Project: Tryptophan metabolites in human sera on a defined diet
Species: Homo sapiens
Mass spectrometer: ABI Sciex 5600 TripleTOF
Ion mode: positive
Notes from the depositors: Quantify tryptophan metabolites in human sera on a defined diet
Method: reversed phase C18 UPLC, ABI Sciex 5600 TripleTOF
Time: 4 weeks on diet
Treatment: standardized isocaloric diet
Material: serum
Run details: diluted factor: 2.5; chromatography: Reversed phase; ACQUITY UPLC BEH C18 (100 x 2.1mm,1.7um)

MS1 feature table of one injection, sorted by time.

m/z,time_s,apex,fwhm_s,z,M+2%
235.158,676,4.8e2,16,-,-
277.170,676,3.5e2,16,-,-
293.169,676,1.8e2,18,-,-
195.156,676,1.5e2,18,-,-
365.233,676,1.2e2,21,-,-
241.130,676,8.0e1,37,-,-
207.158,679,6.2e2,9,-,-
225.171,679,5.5e2,9,-,-
161.146,679,1.3e2,16,-,-
183.155,679,1.1e2,39,-,-
412.332,681,4.6e2,14,-,-
375.245,681,4.4e2,9,-,-
371.246,681,3.7e2,16,-,-
377.235,681,3.4e2,44,-,-
221.175,681,3.2e2,9,-,-
357.229,681,3.1e2,9,-,-
335.222,681,1.3e2,21,-,-
239.185,681,1.1e2,16,-,-
234.114,681,8.4e1,16,-,-
109.075,681,6.9e1,14,-,-
227.152,681,6.4e1,18,-,-
110.069,681,5.6e1,14,-,-
255.237,683,5.1e2,18,-,-
313.179,683,3.6e2,14,-,-
371.354,683,3.1e2,14,-,-
359.242,683,2.8e2,14,-,-
188.072,683,2.1e2,16,-,-
226.203,683,1.9e2,28,-,-
267.148,683,1.8e2,9,-,-
392.331,683,1.7e2,32,-,-
250.111,683,1.7e2,14,-,-
139.123,683,1.5e2,16,-,-
315.212,683,1.5e2,11,-,-
331.243,683,1.4e2,21,-,-
239.262,683,1.2e2,41,-,-
135.092,683,1.1e2,16,-,-
132.016,683,1.1e2,21,-,-
303.188,683,1.0e2,21,-,-
295.220,683,1.0e2,14,-,-
93.077,683,7.5e1,18,-,-
291.186,685,9.9e1,16,-,-
278.277,688,3.2e2,18,-,-
220.204,688,3.2e2,41,-,-
409.260,688,2.2e2,7,-,-
353.287,688,2.0e2,14,-,-
434.332,688,1.6e2,21,-,-
123.127,688,1.3e2,48,-,-
85.947,688,7.2e1,28,-,-
309.200,690,5.7e2,16,-,-
445.292,690,5.0e2,21,-,-
387.279,690,4.3e2,16,-,-
416.258,690,3.1e2,23,-,-
269.203,690,2.3e2,16,-,-
333.201,690,1.4e2,16,-,-
367.308,690,7.7e1,18,-,-
74.065,690,6.9e1,39,-,-
137.144,690,5.7e1,23,-,-
126.974,692,3.0e2,34,-,-
427.209,692,2.3e2,9,-,-
171.095,692,2.0e2,16,-,-
181.103,692,2.0e2,14,-,-
97.973,692,1.9e2,21,-,-
207.195,692,1.5e2,25,-,-
409.196,695,1.5e2,9,-,-
419.277,695,1.4e2,14,-,-
426.354,695,7.6e1,11,-,-
85.001,695,7.3e1,14,-,-
424.200,697,4.0e2,14,-,-
371.143,697,3.2e2,85,-,-
401.297,697,2.2e2,23,-,-
281.202,697,2.2e2,25,-,-
477.361,697,2.1e2,9,-,-
210.112,697,1.5e2,18,-,-
320.256,697,1.1e2,23,-,-
205.180,697,8.6e1,23,-,-
411.366,699,4.4e2,14,-,-
431.311,699,3.8e2,21,1,-
333.262,699,2.6e2,14,-,-
446.181,699,2.0e2,14,-,-
441.294,702,6.3e2,21,-,-
267.186,702,6.3e2,12,-,-
176.168,702,6.1e2,12,-,-
135.129,702,4.9e2,9,-,-
119.096,702,4.1e2,7,-,-
147.130,702,3.9e2,9,-,-
325.199,702,3.7e2,11,-,-
109.110,702,3.7e2,9,-,-
167.124,702,3.5e2,14,-,-
151.163,702,3.4e2,12,-,-
140.084,702,3.2e2,14,-,-
273.281,702,2.9e2,9,-,-
95.093,702,2.8e2,9,-,-
266.179,702,2.7e2,9,-,-
133.114,702,2.6e2,9,-,-
209.137,702,2.3e2,18,-,-
169.100,702,2.2e2,12,-,-
256.291,702,1.7e2,53,-,-
111.090,702,1.1e2,18,-,-
141.103,702,8.1e1,30,-,-
371.226,704,4.1e2,25,-,-
475.341,704,2.4e2,16,-,-
366.270,704,2.1e2,21,-,-
489.360,704,1.1e2,14,-,-
395.240,704,9.7e1,16,-,-
309.240,704,9.5e1,18,-,-
481.298,704,9.1e1,18,-,-
335.218,706,6.1e2,12,-,-
378.327,706,5.9e2,14,-,-
384.250,706,3.7e2,16,-,-
348.254,706,3.3e2,28,-,-
273.196,706,2.4e2,37,-,-
323.183,706,1.1e2,23,-,-
279.124,708,5.5e2,9,-,-
236.190,708,3.6e2,122,-,-
447.308,708,3.5e2,14,-,-
336.164,708,2.6e2,32,-,-
367.254,708,1.8e2,23,-,-
400.302,708,1.8e2,16,-,-
295.183,711,6.2e2,14,-,-
499.309,711,5.7e2,14,-,-
285.096,711,5.4e2,9,-,-
330.301,711,3.6e2,25,-,-
321.202,711,3.5e2,18,-,-
422.318,711,3.3e2,14,-,-
195.091,711,3.2e2,9,-,-
459.312,711,3.1e2,21,-,-
381.228,711,3.1e2,14,-,-
262.204,711,2.6e2,16,-,-
219.160,711,2.4e2,16,-,-
339.308,711,2.4e2,18,-,-
241.277,711,2.2e2,37,-,-
425.261,711,2.0e2,23,-,-
172.150,711,2.0e2,30,-,-
270.309,711,1.7e2,21,-,-
221.138,711,1.5e2,34,-,-
384.343,711,1.0e2,23,-,-
253.207,713,4.5e2,9,-,-
139.124,713,4.5e2,14,-,-
223.086,713,3.7e2,9,-,-
224.092,713,1.7e2,23,-,-
353.236,715,5.4e2,11,-,-
239.114,715,4.8e2,25,-,-
114.981,715,4.0e2,14,-,-
195.931,715,3.5e2,11,-,-
130.063,715,3.3e2,14,-,-
209.173,715,2.7e2,16,-,-
351.217,715,2.3e2,9,-,-
153.105,715,2.0e2,18,-,-
122.974,715,1.8e2,34,-,-
435.369,715,1.7e2,11,-,-
159.978,715,1.6e2,18,-,-
365.235,718,3.8e2,18,-,-
353.285,718,3.1e2,32,-,-
121.112,718,2.8e2,11,-,-
261.164,718,2.8e2,16,-,-
281.206,718,1.4e2,21,-,-
478.355,720,5.6e2,18,-,-
117.968,720,3.7e2,9,-,-
205.106,720,3.0e2,122,-,-
123.092,720,2.8e2,14,-,-
195.157,720,2.4e2,14,-,-
179.161,720,2.3e2,28,-,-
299.171,722,5.4e2,16,-,-
337.290,722,4.2e2,12,-,-
338.300,722,1.8e2,32,-,-
381.271,722,1.5e2,30,-,-
370.300,722,1.5e2,18,-,-
187.079,722,1.3e2,60,-,-
129.065,722,9.5e1,18,-,-
90.514,722,8.9e1,14,-,-
84.050,722,8.0e1,18,-,-
419.362,722,7.8e1,18,-,-
249.172,725,4.1e2,12,-,-
478.380,725,3.7e2,14,-,-
213.168,725,2.9e2,16,-,-
295.219,725,2.6e2,18,-,-
247.158,725,2.5e2,14,-,-
291.189,725,2.1e2,51,-,-
102.099,725,1.5e2,30,-,-
481.295,727,4.4e2,23,-,-
275.214,727,3.7e2,16,-,-
249.137,727,2.9e2,12,-,-
300.177,727,2.8e2,85,-,-
149.108,727,2.6e2,34,-,-
307.221,727,2.0e2,37,-,-
199.114,727,1.8e2,41,-,-
355.148,727,1.5e2,80,-,-
295.278,727,1.4e2,37,-,-
237.135,727,1.1e2,41,-,-
239.189,729,6.3e2,12,-,-
281.203,729,4.1e2,14,-,-
341.131,729,3.5e2,23,-,-
313.291,729,2.8e2,28,-,-
391.252,729,1.6e2,32,-,-
327.251,729,1.3e2,18,-,-
421.268,731,7.7e1,18,-,-
289.172,734,3.8e2,18,-,-
241.132,734,2.1e2,44,-,-
263.191,734,1.7e2,55,-,-
359.280,736,3.9e2,18,-,-
